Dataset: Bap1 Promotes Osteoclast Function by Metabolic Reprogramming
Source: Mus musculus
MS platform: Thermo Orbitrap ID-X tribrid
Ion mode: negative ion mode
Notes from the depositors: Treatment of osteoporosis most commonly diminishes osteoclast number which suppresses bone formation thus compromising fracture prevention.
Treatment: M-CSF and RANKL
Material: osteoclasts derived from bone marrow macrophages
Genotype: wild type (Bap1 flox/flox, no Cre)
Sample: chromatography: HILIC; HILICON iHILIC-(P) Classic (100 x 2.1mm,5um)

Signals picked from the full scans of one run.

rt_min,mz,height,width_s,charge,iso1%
2.21,247.094,1.0e4,34,-,-
2.21,127.076,7.2e3,19,-,-
2.21,325.968,6.0e3,19,-,-
2.21,149.047,3.0e3,83,-,-
2.21,144.057,2.9e3,104,-,-
2.21,427.114,2.9e3,19,-,-
2.21,367.198,2.8e3,35,-,-
2.21,470.226,2.4e3,30,-,-
2.21,233.103,2.2e3,30,-,-
2.21,158.127,1.8e3,19,-,-
2.21,213.114,1.6e3,23,-,-
2.24,106.981,3.6e4,21,-,-
2.24,343.162,2.4e4,35,-,-
2.24,331.162,1.9e4,60,-,-
2.24,165.019,1.8e4,11,-,-
2.24,414.200,4.2e3,28,-,-
2.24,498.341,4.2e3,18,-,-
2.24,251.104,3.3e3,30,-,-
2.24,426.691,3.0e3,18,-,-
2.24,469.242,2.8e3,24,-,-
2.24,279.060,2.6e3,25,-,-
2.24,285.271,2.1e3,12,-,-
2.27,245.093,2.1e3,60,-,-
2.27,116.959,1.9e3,23,-,-
2.27,154.051,1.8e3,16,-,-
2.30,75.009,4.6e4,35,-,-
2.30,119.035,1.1e4,32,-,-
2.30,454.229,8.6e3,12,-,-
2.30,290.136,7.4e3,37,-,-
2.30,150.017,5.9e3,23,-,-
2.30,92.022,5.3e3,81,-,-
2.30,402.200,5.0e3,27,-,-
2.30,227.961,4.3e3,30,-,-
2.30,416.216,3.9e3,9,-,-
2.30,432.210,3.9e3,42,-,-
2.30,411.200,3.3e3,44,-,-
2.30,499.255,2.8e3,46,-,-
2.30,384.189,2.8e3,27,-,-
2.30,339.123,2.7e3,30,-,-
2.30,126.020,2.6e3,60,-,-
